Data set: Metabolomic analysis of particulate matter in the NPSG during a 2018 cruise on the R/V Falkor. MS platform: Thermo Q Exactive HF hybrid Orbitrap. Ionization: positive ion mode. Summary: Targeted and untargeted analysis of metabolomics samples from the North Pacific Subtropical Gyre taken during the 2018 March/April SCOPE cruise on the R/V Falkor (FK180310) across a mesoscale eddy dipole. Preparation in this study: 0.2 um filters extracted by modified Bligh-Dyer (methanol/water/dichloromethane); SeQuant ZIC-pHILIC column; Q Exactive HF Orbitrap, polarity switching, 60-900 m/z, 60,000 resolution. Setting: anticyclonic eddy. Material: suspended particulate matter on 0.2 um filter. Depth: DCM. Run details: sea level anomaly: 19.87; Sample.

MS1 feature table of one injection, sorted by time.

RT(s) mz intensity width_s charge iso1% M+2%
66 448.291 5.6e4 35 - - -
66 212.136 5.6e4 8 - - -
66 398.994 5.1e4 11 - - -
66 466.265 5.0e4 7 - - -
66 149.082 5.0e4 9 - - -
66 227.201 4.8e4 6 - - -
67 352.233 2.5e5 361 - - -
67 292.212 9.0e4 236 - - -
67 476.286 5.9e4 17 - - -
67 112.062 5.6e4 7 - - -
67 494.296 5.6e4 13 - - -
67 235.132 5.4e4 14 - - -
67 343.212 5.3e4 24 - - -
69 103.051 5.6e4 12 - - -
69 139.050 4.9e4 6 - - -
70 182.082 4.8e4 7 - - -
71 87.056 5.9e4 18 - - -
72 399.199 8.5e4 118 - - -
72 410.275 6.2e4 38 - - -
72 164.107 5.6e4 9 - - -
72 116.119 4.9e4 6 - - -
73 119.090 5.5e4 5 - - -
74 137.107 5.5e4 14 - - -
74 140.079 4.6e4 5 - - -
75 71.050 5.9e4 12 - - -
75 259.154 5.4e4 6 - - -
76 83.086 4.8e4 7 - - -
77 388.233 7.5e4 91 - - -
77 452.249 5.5e4 22 - - -
78 348.238 1.4e5 362 - - -
78 237.911 8.1e4 112 - - -
78 307.195 6.1e4 16 - - -
79 269.035 2.6e5 101 - - -
79 141.054 5.4e4 16 - - -
80 147.984 7.9e4 100 - - -
80 299.185 7.7e4 109 - - -
80 355.174 7.5e4 114 - - -
80 339.142 6.2e4 40 - - -
80 205.122 6.2e4 17 - - -
80 309.168 6.1e4 8 - - -
80 362.181 5.8e4 22 - - -
80 214.107 5.4e4 23 - - -
80 165.102 4.7e4 9 - - -
81 381.231 7.4e4 113 - - -
81 143.082 6.2e4 16 - - -
81 313.045 6.0e4 15 - - -
81 218.102 5.6e4 11 - - -
84 427.231 4.8e4 9 - - -
84 111.040 5.5e4 18 - - -
84 317.160 5.5e4 26 - - -
84 173.117 5.2e4 13 - - -
84 119.090 5.2e4 9 - - -
84 100.025 5.1e4 16 - - -
85 226.937 5.3e4 5 - - -
86 304.212 1.3e5 414 - - -
86 385.221 6.1e4 28 - - -
86 339.179 6.0e4 16 - - -
86 321.211 5.9e4 12 - - -
86 494.296 5.6e4 10 - - -
86 116.118 5.1e4 6 - - -
86 394.207 5.1e4 12 - - -
86 165.062 4.8e4 8 - - -
86 338.181 4.6e4 9 - - -
87 335.978 5.4e4 11 - - -
87 330.227 5.0e4 7 - - -
87 476.286 5.0e4 8 - - -
89 391.284 6.4e4 18 - - -
89 140.143 5.0e4 7 - - -
90 466.265 7.6e4 14 - - -
90 464.286 7.0e4 43 - - -
90 365.237 6.4e4 32 - - -
90 182.077 6.0e4 16 - - -
90 354.212 5.6e4 9 - - -
90 149.082 5.6e4 13 - - -
90 462.270 5.5e4 9 - - -
90 105.045 5.4e4 16 - - -
90 110.097 5.1e4 10 - - -
90 137.133 4.7e4 8 - - -
90 251.985 4.5e4 8 - - -
91 194.085 7.4e4 94 - - -
91 107.049 5.3e4 13 - - -
91 198.113 5.1e4 12 - - -
92 332.207 2.1e5 424 - - -
92 373.093 9.5e4 81 - - -
92 322.222 7.1e4 118 - - -
92 478.301 6.1e4 10 - - -
92 393.232 6.1e4 16 - - -
92 184.097 5.9e4 34 - - -
92 149.060 5.1e4 5 - - -
92 193.086 4.8e4 7 - - -
93 287.148 1.7e5 26 - - -
93 353.157 6.4e4 12 - - -
93 140.079 5.4e4 10 - - -
93 87.056 5.3e4 9 - - -
94 432.238 1.1e5 12 - - -
94 415.211 1.0e5 11 - - -
95 260.149 2.2e5 133 - - -
95 378.309 6.1e4 4 - - -
95 330.264 5.1e4 10 - - -
95 105.045 5.9e4 11 - - -
96 320.170 2.1e5 53 - - -
96 309.131 7.0e4 6 - - -
97 318.112 1.8e5 8 - - -
97 158.027 1.1e5 6 - - -
97 231.116 1.1e5 15 - - -
97 259.147 1.0e5 7 - - -
97 265.104 5.4e4 5 - - -
97 103.051 5.0e4 17 - - -
98 331.175 7.7e4 87 - - -
98 193.159 6.2e4 7 - - -
99 280.176 2.9e5 9 - - -
99 255.159 2.3e5 354 - - -
99 263.149 1.5e5 6 - - -
100 192.138 1.5e5 13 - - -
100 183.138 1.0e5 439 - - -
100 179.143 9.2e4 330 - - -
100 244.118 5.4e4 5 - - -
100 202.144 5.4e4 6 - - -
101 217.107 1.4e5 46 - - -
101 272.186 1.2e5 46 - - -
101 272.170 1.2e5 9 - - -
101 265.143 7.7e4 39 - - -
101 200.165 7.3e4 9 - - -
101 212.136 6.1e4 12 - - -
101 223.169 6.0e4 8 - - -
101 200.128 5.9e4 35 - - -
101 478.301 5.8e4 5 - - -
101 363.221 5.8e4 5 - - -
102 163.133 1.3e5 6 - - -
102 239.164 1.2e5 106 - - -
102 149.060 7.5e4 15 - - -
102 288.217 6.6e4 56 - - -
102 330.227 6.4e4 7 - - -
102 173.081 6.2e4 10 - - -
102 411.989 5.8e4 10 - - -
103 221.154 6.7e4 28 - - -
103 278.211 5.9e4 15 - - -
103 358.260 5.8e4 15 - - -
104 151.112 1.9e5 483 - - -
104 220.133 1.4e5 9 - - -
104 339.179 7.4e4 19 - - -
104 332.243 6.3e4 12 - - -
104 270.170 5.7e4 11 - - -
104 111.040 5.6e4 16 - - -
105 476.307 1.6e5 7 - - -
105 177.127 1.5e5 340 - - -
105 462.271 9.7e4 24 - - -
105 520.333 9.1e4 5 - - -
105 87.045 6.3e4 5 - - -
106 173.117 8.1e4 27 - - -
107 199.189 1.6e5 13 - - -
107 223.133 1.5e5 327 - - -
107 418.243 1.3e5 368 - - -
107 394.208 6.7e4 12 - - -
107 197.008 6.4e4 61 - - -
107 331.175 6.0e4 12 - - -
108 194.154 1.7e5 15 - - -
108 274.201 1.3e5 142 - - -
108 169.122 1.3e5 130 - - -
108 243.159 7.7e4 221 - - -
108 374.254 7.0e4 104 - - -
108 137.133 5.4e4 7 - - -
108 169.050 5.4e4 5 - - -
109 266.173 1.5e5 8 - - -
109 193.144 1.2e5 7 - - -
109 225.148 1.2e5 57 - - -
109 289.248 1.0e5 6 - - -
109 268.154 8.6e4 130 - - -
109 205.122 6.8e4 20 - - -
109 180.175 6.5e4 4 - - -
109 216.160 6.3e4 5 - - -
109 391.284 6.1e4 18 - - -
110 327.201 2.2e5 7 - - -
110 135.102 1.8e5 10 - - -
110 158.118 1.6e5 28 - - -
110 190.032 8.3e4 4 - - -
110 362.253 7.8e4 33 - - -
110 281.137 7.1e4 122 - - -
110 161.132 6.7e4 44 - - -
110 235.132 6.5e4 36 - - -
110 232.118 5.6e4 18 - - -
111 300.181 9.0e4 336 - - -
112 215.128 2.4e5 454 - - -
112 199.133 1.1e5 125 - - -
112 124.112 7.9e4 17 - - -
112 259.154 7.2e4 11 - - -
112 388.233 6.9e4 5 - - -
112 263.082 6.7e4 9 - - -
112 354.213 6.4e4 6 - - -
113 139.112 2.8e5 476 - - -
113 269.138 1.9e5 435 - - -
113 237.149 1.5e5 403 - - -
113 149.133 1.1e5 402 - - -
113 165.114 1.1e5 133 - - -
113 264.180 9.7e4 405 - - -
113 358.222 8.1e4 15 - - -
113 256.154 6.6e4 95 - - -
113 214.180 6.3e4 11 - - -
113 165.102 6.1e4 14 - - -
113 140.079 6.1e4 10 - - -
113 119.090 5.9e4 9 - - -
114 152.107 1.8e5 347 - - -
114 167.143 7.3e4 151 - - -
114 157.170 7.0e4 75 - - -
115 230.175 2.1e5 13 - - -
115 385.110 1.5e5 6 - - -
115 278.196 7.6e4 109 - - -
115 212.165 2.5e5 11 - - -
116 123.092 1.3e5 136 - - -
116 192.160 6.6e4 5 - - -
116 385.221 5.6e4 9 - - -
117 147.931 2.6e5 7 - - -
117 149.931 2.4e5 7 - - -
117 279.890 2.1e5 7 - - -
117 277.890 1.6e5 6 - - -
117 358.260 9.4e4 9 - - -
117 205.122 6.7e4 8 - - -
118 342.264 9.7e4 7 - - -
118 281.888 6.8e4 4 - - -
120 160.133 1.9e5 5 - - -
120 117.103 1.5e5 10 - - -
120 110.105 7.3e4 23 - - -
121 124.084 2.4e5 468 - - -
121 246.170 2.4e5 440 - - -
121 225.112 2.3e5 452 - - -
121 218.139 2.2e5 25 - - -
121 316.175 1.3e5 131 - - -
121 169.050 1.2e5 12 - - -
121 177.112 1.1e5 4 - - -
121 339.244 1.0e5 4 - - -
121 143.107 8.8e4 49 - - -
121 159.117 7.9e4 43 - - -
121 432.259 7.7e4 122 - - -
121 313.126 6.5e4 5 - - -
122 133.086 1.4e5 9 - - -
122 228.159 1.1e5 87 - - -
122 301.126 8.6e4 116 - - -
122 340.196 7.9e4 5 - - -
122 122.071 6.7e4 78 - - -
122 315.143 6.6e4 8 - - -
122 149.060 5.8e4 10 - - -
123 308.170 2.7e5 44 - - -
123 107.086 2.7e5 465 - - -
123 210.160 2.4e5 5 - - -
123 226.144 2.3e5 9 - - -
123 216.159 2.0e5 5 - - -
123 225.123 1.3e5 14 - - -
123 196.097 1.2e5 102 - - -
123 214.144 1.2e5 133 - - -
123 227.092 1.1e5 5 - - -
123 354.212 9.0e4 11 - - -
123 83.050 9.0e4 258 - - -
123 216.123 7.6e4 186 - - -
123 126.092 7.6e4 140 - - -
123 319.195 7.1e4 60 - - -
124 245.138 2.6e5 5 - - -
124 227.175 2.5e5 6 - - -
124 201.112 2.4e5 25 - - -
124 93.070 2.3e5 480 - - -
124 185.117 2.3e5 332 - - -
124 199.097 2.2e5 136 - - -
124 181.086 2.1e5 472 - - -
124 111.044 2.0e5 481 - - -
124 285.131 1.9e5 32 - - -
124 167.071 1.9e5 132 - - -
124 187.097 1.8e5 21 - - -
124 286.128 1.8e5 6 - - -
124 149.096 1.7e5 476 - - -
124 294.191 1.7e5 405 - - -
124 187.144 1.6e5 12 - - -
124 242.139 1.6e5 53 - - -
124 232.154 1.6e5 401 - - -
124 151.075 1.5e5 473 - - -
124 226.107 1.4e5 10 - - -
124 241.107 1.3e5 443 - - -
124 358.207 1.1e5 4 - - -
124 147.080 1.1e5 45 - - -
124 173.081 9.5e4 13 - - -
124 143.070 8.3e4 326 - - -
124 259.118 8.1e4 325 - - -
124 203.091 7.5e4 5 - - -
124 218.102 7.4e4 16 - - -
124 128.107 7.0e4 29 - - -
125 185.081 2.9e5 10 - - -
125 155.070 2.5e5 429 - - -
125 264.144 2.1e5 9 - - -
125 169.134 1.9e5 132 - - -
125 181.026 1.8e5 22 - - -
125 228.123 1.6e5 465 - - -
125 172.097 1.3e5 32 - - -
125 246.134 1.1e5 32 - - -
125 272.149 1.1e5 131 - - -
125 178.086 9.4e4 14 - - -
125 183.113 9.2e4 31 - - -
125 232.118 9.2e4 15 - - -
125 198.113 8.6e4 86 - - -
125 214.107 8.4e4 35 - - -
125 294.155 8.1e4 119 - - -
125 103.087 6.9e4 57 - - -
125 247.167 1.4e5 8 - - -
125 250.128 1.4e5 33 - - -
125 184.133 9.6e4 15 - - -
125 188.092 7.9e4 6 - - -
126 105.045 5.7e4 9 - - -
127 87.056 5.8e4 12 - - -
128 125.082 2.5e5 329 - - -
128 172.116 8.9e4 319 - - -
129 171.065 1.6e5 22 - - -
129 200.092 6.1e4 17 - - -
129 336.238 5.8e4 7 - - -
130 98.072 1.7e5 488 - - -
130 154.086 1.6e5 499 - - -
130 140.021 6.8e4 23 - - -
130 73.532 6.4e4 7 - - -
130 315.301 6.2e4 9 - - -
131 147.092 8.5e4 30 - - -
131 97.040 5.2e4 6 - - -
132 89.060 2.2e5 24 - - -
132 143.082 5.6e4 7 - - -
133 194.085 8.2e4 146 - - -
133 165.062 7.8e4 62 - - -
133 265.143 6.4e4 11 - - -
133 127.112 6.2e4 8 - - -
134 225.207 1.3e5 51 - - -
134 167.118 6.6e4 5 - - -
134 111.067 6.1e4 11 - - -
134 149.082 6.0e4 5 - - -
134 144.102 5.4e4 6 - - -
135 284.149 2.4e5 21 - - -
135 197.008 1.7e5 25 - - -
135 183.029 1.0e5 25 - - -
135 100.025 9.7e4 36 - - -
135 225.021 7.9e4 16 - - -
135 111.040 7.9e4 23 - - -
135 166.071 7.4e4 19 - - -
135 222.149 6.9e4 13 - - -
135 165.051 6.5e4 18 - - -
135 464.285 6.4e4 15 - - -
135 221.154 5.7e4 19 - - -
135 107.050 5.3e4 8 - - -
135 106.065 1.0e5 148 - - -
135 184.097 8.8e4 89 - - -
135 118.123 6.9e4 34 - - -
136 125.071 2.6e5 484 - - -
136 166.046 2.4e5 23 - - -
136 164.107 1.1e5 55 - - -
136 182.031 9.8e4 22 - - -
136 354.051 7.6e4 13 - - -
136 119.090 7.2e4 26 - - -
136 142.086 6.5e4 20 - - -
136 294.154 6.3e4 27 - - -
136 278.196 5.8e4 12 - - -
136 454.265 5.2e4 10 - - -
137 223.094 8.3e4 38 - - -
137 198.053 8.1e4 7 - - -
137 143.067 6.6e4 4 - - -
137 169.126 6.6e4 17 - - -
138 357.098 1.7e5 112 - - -
138 95.061 1.5e5 488 - - -
138 199.041 7.1e4 22 - - -
138 138.066 5.2e4 6 - - -
139 94.547 1.0e5 258 - - -
139 60.064 8.3e4 225 - - -
139 244.118 6.7e4 23 - - -
139 315.301 6.6e4 6 - - -
139 362.253 5.8e4 9 - - -
139 140.071 5.7e4 7 - - -
139 298.097 5.6e4 5 - - -
140 88.040 6.2e4 22 - - -
140 139.050 5.7e4 9 - - -
143 135.097 7.4e4 16 - - -
143 73.077 5.1e4 10 - - -
144 87.056 5.4e4 13 - - -
145 314.184 9.8e4 32 - - -
145 115.123 9.0e4 214 - - -
145 83.086 4.9e4 7 - - -
146 82.066 6.1e4 8 - - -
146 281.138 5.5e4 12 - - -
146 466.265 5.2e4 9 - - -
146 96.089 5.0e4 6 - - -
146 208.133 4.7e4 7 - - -
148 140.143 4.8e4 7 - - -
149 235.119 7.9e4 20 - - -
150 313.045 6.8e4 18 - - -
150 338.181 6.2e4 10 - - -
150 265.143 6.2e4 16 - - -
150 354.051 5.9e4 9 - - -
150 140.071 5.3e4 5 - - -
150 274.128 4.7e4 8 - - -
151 119.069 6.0e4 15 - - -
152 96.089 6.0e4 10 - - -
154 297.050 7.6e4 94 - - -
154 144.102 4.6e4 11 - - -
155 332.243 5.3e4 13 - - -
155 169.069 5.2e4 5 - - -
156 168.096 2.9e5 21 - - -
156 97.040 2.0e5 24 - - -
156 71.050 6.2e4 40 - - -
156 161.132 5.9e4 13 - - -
156 97.076 2.9e5 444 - - -
